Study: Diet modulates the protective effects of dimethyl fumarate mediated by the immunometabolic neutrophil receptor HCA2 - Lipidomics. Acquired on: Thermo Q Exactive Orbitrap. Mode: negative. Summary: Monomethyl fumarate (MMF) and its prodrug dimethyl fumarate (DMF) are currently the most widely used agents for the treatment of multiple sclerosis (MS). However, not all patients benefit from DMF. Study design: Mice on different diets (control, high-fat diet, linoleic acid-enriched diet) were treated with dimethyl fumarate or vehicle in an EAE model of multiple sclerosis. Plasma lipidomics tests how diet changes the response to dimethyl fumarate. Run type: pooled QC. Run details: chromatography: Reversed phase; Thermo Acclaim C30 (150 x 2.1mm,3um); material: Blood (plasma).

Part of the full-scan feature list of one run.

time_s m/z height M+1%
110 391.2851 8.4e4 -
110 485.3272 3.7e4 -
111 655.4432 4.6e4 -
113 314.2415 4.9e4 -
115 343.0623 8.2e4 -
115 375.2537 6.7e4 -
115 438.0223 5.9e4 -
115 685.2885 5.5e4 -
115 772.9533 4.7e4 -
115 510.2835 4.4e4 -
115 403.0535 3.7e4 -
117 283.1913 2.0e5 16
117 295.1911 1.0e5 24
118 277.1806 1.8e5 16
118 403.0655 8.6e4 -
118 350.1253 5.1e4 -
118 321.2067 4.3e4 -
118 445.2111 4.0e4 -
118 323.1063 3.9e4 -
118 307.1912 3.4e4 -
120 297.1528 3.8e5 19
120 710.9791 9.3e4 -
120 457.3325 7.4e4 -
120 377.1612 4.8e4 -
120 333.1351 4.7e4 -
122 377.2696 2.9e5 27
123 303.9210 7.6e4 -
123 305.9177 4.2e4 -
124 309.2070 7.2e4 -
126 485.0689 1.7e5 22
126 521.0460 3.8e4 -
128 610.3157 1.1e5 36
130 550.2945 6.6e4 -
132 586.3154 7.2e5 30
132 526.2940 3.6e5 39
132 315.2538 2.0e5 20
132 483.3116 9.0e4 -
132 569.2732 6.4e4 -
132 501.3006 4.0e4 -
134 309.1740 4.9e5 18
134 285.2070 6.7e4 -
134 419.2802 3.5e4 -
135 643.2888 1.3e5 43
135 536.2995 1.1e5 -
135 630.3027 7.7e4 -
135 498.2629 3.6e4 -
138 580.2865 2.9e5 -
138 311.2223 2.1e5 25
138 1086.5914 1.1e5 -
138 761.5063 9.7e4 -
138 277.2171 8.9e4 -
138 811.2959 6.0e4 -
138 677.2478 5.8e4 -
138 698.2898 4.4e4 -
138 379.1559 4.3e4 -
139 687.2761 1.5e5 -
139 295.2274 7.3e4 -
139 834.2866 6.2e4 -
142 353.1999 4.7e5 -
142 455.3161 2.6e5 -
142 474.2617 1.1e5 -
143 429.3006 2.9e5 -
143 606.3019 2.6e5 -
143 1079.6306 1.7e5 86
143 421.2261 1.6e5 -
143 1005.6171 1.5e5 -
146 1105.6460 6.9e5 69
146 680.3177 5.6e5 -
148 327.2323 7.0e5 22
148 1179.6607 6.7e5 -
148 556.3245 6.6e5 -
148 1031.6316 3.3e5 -
151 293.1780 7.6e5 -
151 450.2617 3.5e5 -
154 602.3455 7.8e5 -
154 507.2721 4.5e5 -
159 554.3009 7.3e5 -
163 1073.6329 7.5e5 -
171 492.3090 4.6e5 -
171 315.0407 2.5e5 -
173 344.9972 3.6e5 -
173 300.0044 1.9e5 -
176 658.3334 5.1e5 40
176 1154.6661 5.0e5 -
176 1159.6914 3.9e5 -
176 329.2479 3.6e5 -
176 682.3332 3.1e5 -
176 1177.6642 2.8e5 -
176 1136.6977 2.6e5 -
176 604.3613 1.4e5 -
178 339.1991 7.9e5 30
178 401.0856 5.1e5 -
178 1221.6497 4.0e5 -
178 1239.6202 2.6e5 -
178 634.3719 2.2e5 -
181 676.3041 5.3e5 -
184 1171.6355 7.5e5 -
184 584.2990 6.7e5 -
184 1666.9663 5.7e5 86
187 530.3013 7.8e5 -
